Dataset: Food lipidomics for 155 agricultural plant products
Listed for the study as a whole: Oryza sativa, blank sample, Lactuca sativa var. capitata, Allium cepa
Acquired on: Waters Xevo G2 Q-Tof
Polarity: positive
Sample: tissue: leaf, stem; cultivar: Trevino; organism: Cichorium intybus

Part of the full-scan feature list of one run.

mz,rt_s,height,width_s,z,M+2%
576.5009,440,3.5e2,4,-,-
1004.8481,440,3.5e2,2,-,-
207.1619,440,3.2e2,3,-,-
575.5101,440,7.6e2,2,-,-
1039.8682,440,6.9e2,3,-,-
713.4881,440,6.4e2,4,-,-
188.9594,440,6.4e2,4,-,-
906.7650,440,5.3e2,3,-,-
896.5145,440,4.3e2,2,-,-
901.5515,440,3.8e2,3,-,-
628.5687,440,3.2e2,2,-,-
747.5998,441,8.9e2,3,1,-
1466.0017,441,7.9e2,3,1,-
890.5493,441,7.4e2,2,-,-
1469.0534,441,4.5e2,2,-,-
905.7776,441,4.1e2,2,-,-
629.5839,441,5.8e2,1,-,-
1471.9525,441,5.3e2,4,-,-
902.5311,441,5.0e2,7,-,-
643.6135,441,6.5e2,2,-,-
873.6400,441,6.1e2,2,-,-
1039.8952,441,5.8e2,3,-,-
493.5052,441,4.9e2,4,-,-
1463.9890,441,3.7e2,11,-,-
688.6678,441,3.5e2,2,-,-
391.2840,441,1.2e3,16,1,-
1038.8748,441,8.9e2,1,-,-
602.5802,441,8.6e2,5,-,-
1039.9158,441,6.6e2,2,-,-
324.2869,441,6.4e2,3,-,-
704.6454,441,6.0e2,2,-,-
1447.9583,441,5.4e2,4,-,-
183.1472,441,4.3e2,2,-,-
750.7512,441,4.1e2,4,-,-
547.5055,441,3.8e2,3,-,-
781.5747,442,7.3e2,2,-,-
602.5934,442,6.8e2,3,-,-
873.5589,442,6.0e2,3,-,-
1466.9994,443,1.2e3,22,-,-
149.0229,443,8.2e2,33,-,-
747.6147,443,6.1e2,3,-,-
757.5548,443,3.8e2,27,-,-
784.5956,443,3.2e2,10,-,-
564.5380,443,7.9e2,9,-,-
1038.8918,443,6.7e2,4,-,-
599.4970,443,5.0e2,7,-,-
922.3035,443,3.3e2,3,-,-
907.5246,444,3.5e2,9,-,-
665.6237,444,3.2e2,6,-,-
712.4835,445,1.2e3,5,-,-
1022.8387,445,1.1e3,4,-,-
915.7695,445,9.4e2,6,-,-
907.7481,445,8.8e2,6,-,-
561.5556,445,8.8e2,4,-,-
902.7733,445,8.4e2,5,1,-
906.7423,445,8.2e2,7,-,-
898.7254,445,7.1e2,7,-,-
1470.0258,445,5.2e2,8,-,-
111.0937,445,3.7e2,11,-,-
786.5935,445,3.6e2,10,-,-
893.5394,446,1.3e3,16,-,-
913.6691,446,1.3e3,5,1,21
983.6147,446,1.3e3,3,-,-
628.5801,446,8.8e2,8,-,-
966.7714,446,7.7e2,6,-,-
689.4937,446,4.9e2,14,-,-
1024.8253,446,4.0e2,13,-,-
759.5799,446,3.8e2,13,-,-
756.5640,446,3.5e2,5,-,-
922.7490,446,3.3e2,9,-,-
870.6203,446,3.3e2,8,-,-
962.7793,447,1.5e3,8,1,-
391.3307,447,8.8e2,9,-,-
906.7635,447,8.3e2,8,-,-
906.7795,448,3.2e2,12,-,-
409.3801,450,9.3e2,16,-,-
870.7020,450,4.1e2,12,-,-
704.6277,451,1.3e3,9,-,-
534.4238,451,1.2e3,8,-,-
1464.9993,451,7.9e2,14,-,-
783.6467,451,6.6e2,5,-,-
1010.8204,451,5.9e2,8,-,-
274.2701,451,4.4e2,6,-,-
905.7628,451,3.5e2,4,-,-
688.4889,452,9.3e2,30,-,-
716.5158,452,7.5e2,10,-,-
906.0532,452,3.6e2,5,-,-
896.5418,452,3.6e2,11,-,-
873.5695,453,1.2e3,7,-,-
691.5039,453,9.5e2,22,-,-
782.5795,453,7.9e2,9,-,-
1467.9749,453,6.8e2,8,-,-
697.4709,453,6.8e2,6,-,-
881.7060,453,6.0e2,5,-,-
169.1338,453,5.9e2,12,-,-
909.0410,453,4.9e2,5,2,-
780.5519,453,4.9e2,9,-,-
845.7069,453,4.7e2,7,-,-
931.8023,453,4.6e2,5,-,-
903.0462,453,4.5e2,5,-,-
897.5265,453,3.6e2,4,-,-
781.5344,453,3.6e2,5,-,-
183.1450,453,3.4e2,5,-,-
1009.8421,453,1.2e3,15,1,-
170.1310,453,6.2e2,7,-,-
759.5697,453,6.0e2,9,-,-
921.7488,453,5.4e2,5,-,-
973.8098,453,5.0e2,8,-,-
563.5461,453,4.7e2,6,-,-
338.3385,453,4.7e2,6,-,-
167.0335,453,4.1e2,4,-,-
543.4889,454,1.2e3,5,1,-
891.5580,454,1.1e3,3,2,-
843.7115,454,1.1e3,3,-,-
188.9586,454,8.5e2,8,-,-
1108.9134,454,7.3e2,5,-,-
1109.8908,454,7.0e2,3,-,-
279.1633,454,4.5e2,5,-,-
335.2740,454,3.7e2,4,-,-
717.5227,454,3.2e2,15,-,-
485.3830,454,1.2e3,11,-,-
955.8221,454,9.3e2,5,-,-
908.5183,454,4.5e2,7,-,-
767.6887,454,3.2e2,5,-,-
397.3771,454,3.1e2,6,-,-
892.0721,455,6.5e2,8,-,-
576.5054,455,5.9e2,5,-,-
765.6403,455,5.6e2,4,-,-
692.5177,455,5.1e2,22,-,-
907.5239,455,4.5e2,4,-,-
686.6395,455,4.4e2,5,-,-
255.2109,455,3.9e2,4,-,-
1049.8586,455,3.8e2,8,-,-
643.6217,455,3.6e2,6,-,-
177.1632,456,1.3e3,9,-,-
147.9318,456,1.2e3,26,-,-
716.5206,456,1.1e3,28,-,-
551.4206,456,1.1e3,7,-,-
391.3372,456,1.0e3,6,-,-
758.5630,456,9.3e2,17,-,-
760.5840,456,7.1e2,9,-,-
575.5013,456,6.6e2,17,-,-
269.2221,456,4.5e2,12,-,-
347.2742,456,4.2e2,14,-,-
747.6060,456,4.0e2,7,-,-
338.3427,456,3.8e2,8,-,-
458.3818,456,3.5e2,3,-,-
655.6407,456,3.4e2,6,-,-
443.3610,456,3.3e2,10,-,-
1179.7711,457,1.3e3,7,1,-
1182.7958,457,1.1e3,9,-,-
597.4316,457,1.0e3,8,1,-
579.4138,457,8.7e2,6,-,-
580.4231,457,6.1e2,3,-,-
1464.9781,457,5.2e2,8,1,-
596.5034,457,3.8e2,9,-,-
595.4837,457,1.6e3,5,-,-
190.9579,457,1.1e3,20,-,-
784.5665,457,8.2e2,4,-,-
429.3677,457,7.3e2,5,-,-
595.4363,457,7.1e2,8,-,-
552.4344,457,7.0e2,6,-,-
754.6950,457,5.7e2,7,-,-
410.3857,457,5.6e2,10,-,-
537.3491,457,5.4e2,10,-,-
946.7563,457,4.1e2,11,-,-
718.5359,457,3.5e2,12,-,-
279.1581,457,3.4e2,8,-,-
872.5641,459,1.3e3,9,-,-
177.1596,459,7.2e2,5,-,-
111.0913,459,5.4e2,5,-,-
1468.0407,459,5.4e2,11,-,-
1469.0235,459,5.1e2,15,-,-
137.1338,459,3.7e2,7,-,-
717.4461,459,3.4e2,6,-,-
872.7084,459,3.3e2,10,-,-
719.4737,459,3.2e2,10,-,-
889.5391,460,8.1e2,7,2,-
139.1220,460,4.6e2,13,-,-
710.4719,460,4.4e2,10,-,-
697.4823,460,4.3e2,13,-,-
984.8206,460,4.3e2,6,-,-
765.6516,460,3.7e2,7,-,-
764.6366,461,1.1e3,10,-,-
894.5360,461,1.0e3,6,-,-
983.6209,461,9.9e2,5,-,-
575.4955,461,6.3e2,8,-,-
895.5284,461,5.9e2,14,-,-
695.4449,461,4.0e2,8,-,-
874.6917,461,3.3e2,10,-,-
964.7906,463,1.5e3,5,-,-
943.8004,463,6.1e2,10,-,-
170.1273,464,1.1e3,21,-,-
1468.0118,464,7.0e2,7,-,-
829.7314,464,5.4e2,9,-,-
847.7303,464,4.1e2,11,-,-
830.6948,465,7.9e2,11,-,-
1465.0147,465,3.8e2,13,-,-
521.5384,466,1.3e3,10,-,-
1052.8575,466,6.4e2,7,-,-
759.5819,466,5.6e2,6,-,-
778.5294,466,3.1e2,15,-,-
882.7594,467,1.3e3,12,-,-
931.8129,467,7.1e2,9,1,-
758.5834,467,4.6e2,12,-,-
780.6785,469,9.3e2,8,1,-
920.7732,469,8.9e2,8,-,-
788.5834,469,8.0e2,7,-,-
391.2872,469,7.4e2,10,-,-
782.5522,469,6.6e2,12,-,-
882.7117,469,6.3e2,8,-,-
889.5460,469,5.1e2,15,-,-
707.6395,469,4.0e2,13,-,-
689.4983,469,3.8e2,17,-,-
151.0733,470,1.4e3,7,-,-
149.1315,470,9.0e2,8,-,-
747.5901,470,5.2e2,8,-,-
822.6834,470,5.1e2,8,-,-
125.1074,470,4.6e2,13,-,-
171.1473,470,4.0e2,17,-,-
111.0888,470,3.8e2,12,-,-
885.7447,470,3.4e2,14,-,-
943.8254,472,1.1e3,8,-,-
691.5146,472,7.7e2,13,-,-
170.1195,472,7.3e2,13,-,-
177.1614,472,5.4e2,10,-,-
205.1951,472,4.9e2,6,-,-
947.7603,472,4.3e2,18,-,-
692.5302,472,4.0e2,11,-,-
784.5730,472,3.9e2,13,-,-
1464.9519,472,3.9e2,11,-,-
900.0524,472,3.2e2,9,-,-
656.6129,473,1.6e3,16,-,-
657.6138,473,1.3e3,16,-,-
945.7414,473,7.4e2,10,-,-
1022.8968,475,5.7e2,8,-,-
1001.8232,475,4.2e2,7,-,-
429.3760,475,4.1e2,16,-,-
986.8410,476,1.3e3,4,1,-
941.8079,476,1.1e3,5,-,-
914.8109,476,9.5e2,4,-,-
1000.8492,476,5.6e2,8,-,-
682.6461,476,4.6e2,6,-,-
746.6078,476,4.0e2,9,-,-
697.4886,476,3.2e2,14,-,-
673.4830,477,5.0e2,6,-,-
750.9018,477,3.5e2,13,-,-
782.5640,477,3.3e2,7,-,-
1026.8715,478,1.0e3,6,-,-
1027.8943,478,7.7e2,4,-,-
987.6483,478,4.0e2,6,-,-
710.4765,478,3.1e2,6,-,-
910.7868,479,1.2e3,6,-,-
918.7173,479,8.1e2,4,-,-
952.8024,479,7.3e2,7,-,-
1027.8531,479,6.0e2,6,-,-
949.7879,479,5.9e2,4,-,-
970.8073,479,5.3e2,5,-,-
745.5941,479,5.1e2,7,-,-
891.0449,479,4.9e2,7,-,-
966.8153,480,1.5e3,8,1,-
917.6924,480,1.1e3,5,-,-
794.7161,480,9.6e2,8,1,-
832.7182,480,4.7e2,8,-,-
692.5184,480,4.6e2,15,-,-
953.8293,480,3.5e2,6,-,-
940.7730,481,1.2e3,7,-,-
688.4878,481,7.5e2,6,-,-
149.0221,481,7.0e2,12,-,-
695.4566,481,6.4e2,8,-,-
794.7333,481,6.1e2,9,-,-
715.5016,481,5.8e2,6,-,-
761.5943,482,8.0e2,5,-,-
1468.0117,482,5.5e2,5,-,-
872.6308,482,4.8e2,4,-,-
894.5313,482,4.8e2,18,-,-
958.8523,483,8.4e2,2,-,-
1130.3199,483,5.9e2,4,-,-
1038.8668,483,5.0e2,6,-,-
760.5861,483,4.1e2,10,-,-
898.5372,483,3.4e2,5,-,-
767.6536,483,1.0e3,5,-,-
782.7193,483,1.0e3,5,-,-
697.4797,483,4.3e2,12,-,-
961.7835,483,4.1e2,5,-,-
907.5039,483,3.8e2,5,-,-
641.5830,484,8.8e2,4,1,-
241.2027,484,5.7e2,3,-,-
899.5582,484,4.3e2,14,-,-
183.1469,484,3.2e2,8,-,-
820.7294,484,1.2e3,7,-,-
712.4822,484,1.1e3,7,-,-
538.4571,484,6.1e2,5,-,-
884.7608,484,4.9e2,4,-,-
894.5547,484,4.8e2,4,-,-
872.5652,485,1.0e3,4,-,-
1129.3336,485,6.9e2,2,1,-
782.5662,485,4.5e2,3,-,-
1542.1913,485,4.4e2,2,-,-
190.9544,485,8.7e2,5,-,-
699.6472,485,7.8e2,6,-,-
713.5009,485,4.5e2,2,-,-
847.7068,485,3.4e2,4,-,-
784.5857,485,3.2e2,7,-,-
190.9593,485,5.7e2,5,-,-
908.5276,485,3.7e2,2,-,-
821.7490,486,9.3e2,2,-,-
808.7486,486,6.6e2,3,-,-
780.5584,486,4.2e2,4,-,-
392.2780,486,4.1e2,2,-,-
697.4724,486,3.6e2,3,-,-
893.5351,486,6.4e2,2,-,-
756.5407,486,4.8e2,9,-,-
862.7684,486,3.8e2,2,-,-
895.5510,486,3.2e2,1,-,-
847.7374,486,1.2e3,3,-,-
1131.3353,486,5.4e2,5,-,-
782.7267,486,7.6e2,3,1,-
1036.8663,486,6.6e2,2,-,-
830.7309,486,6.2e2,3,-,-
711.4724,486,4.6e2,1,-,-
710.4702,486,3.7e2,6,-,-
111.0912,486,3.6e2,14,-,-
956.8273,487,1.4e3,7,-,-
391.2818,487,1.2e3,24,-,-
170.1305,487,8.8e2,6,-,-
937.8151,487,8.0e2,2,-,-
575.4823,487,7.8e2,1,-,-
784.5632,487,5.5e2,2,-,-
706.7162,487,3.6e2,3,-,-
888.7997,487,3.5e2,2,-,-
149.0257,487,8.9e2,1,-,-
538.4455,487,6.3e2,3,-,-
899.7721,487,4.6e2,2,-,-
708.6614,487,4.4e2,7,-,-
665.6043,487,3.7e2,1,-,-
964.8009,487,4.1e2,3,-,-
760.5677,487,3.6e2,3,-,-
658.6077,488,9.8e2,1,-,-
957.8299,488,7.5e2,2,-,-
885.7546,488,6.9e2,2,-,-
1037.8684,488,6.1e2,5,-,-
849.7494,488,4.6e2,2,-,-
724.6892,488,4.5e2,4,-,-
538.4370,488,7.5e2,2,-,-
710.4927,488,4.9e2,3,-,-
1070.3471,488,4.0e2,5,-,-
887.7588,488,3.4e2,2,-,-
885.7938,488,1.0e3,2,-,-
170.1265,488,8.9e2,12,-,-
697.4825,488,4.4e2,2,-,-
757.5475,488,3.7e2,3,-,-
947.7923,488,3.5e2,1,-,-
896.7634,488,1.1e3,2,-,-
794.7097,488,5.6e2,4,-,-
947.7696,488,5.5e2,7,-,-
886.7799,488,4.9e2,3,-,-
774.5184,488,4.5e2,4,-,-
673.4840,488,4.3e2,3,-,-
553.4353,488,4.2e2,3,-,-
183.1465,488,3.5e2,2,-,-
177.1652,488,3.1e2,1,-,-
773.5309,489,7.2e2,3,-,-
1068.3525,489,4.5e2,4,1,-
956.8098,489,1.0e3,2,-,-
889.5485,489,8.8e2,5,1,-
1036.8873,489,8.3e2,5,-,-
758.5637,489,8.1e2,3,-,-
895.5426,489,3.6e2,2,-,-
129.1018,489,3.5e2,7,-,-
167.0303,489,3.4e2,2,-,-
713.5115,489,3.3e2,5,-,-
690.5079,489,1.5e3,7,-,-
808.7378,489,1.1e3,4,1,-
714.4909,489,9.5e2,2,-,-
535.4324,489,8.1e2,4,-,-
910.7760,489,3.9e2,5,-,-
958.8509,489,7.5e2,4,-,-
845.6945,489,5.5e2,1,-,-
890.5642,489,5.0e2,4,-,-
910.7906,489,4.0e2,4,-,-
760.5832,490,5.4e2,2,-,-
716.5277,490,5.4e2,6,-,-
810.7504,490,3.9e2,2,-,-
889.8034,490,3.9e2,2,-,-
1063.9249,490,3.7e2,2,-,-
684.6526,490,1.2e3,10,-,-
890.0471,490,1.2e3,4,-,-
758.5547,490,7.6e2,4,-,-
766.6555,490,6.5e2,3,-,-
924.7988,490,5.5e2,4,-,-
782.5773,490,3.7e2,4,1,-
691.4916,490,3.6e2,3,-,-
994.8421,490,3.4e2,3,-,-
908.5329,490,5.3e2,4,-,-
796.7404,490,4.9e2,2,-,-
689.4937,490,4.6e2,4,-,-
713.4854,491,3.8e2,7,-,-
695.4811,491,3.1e2,3,-,-
872.6276,492,9.0e2,4,-,-
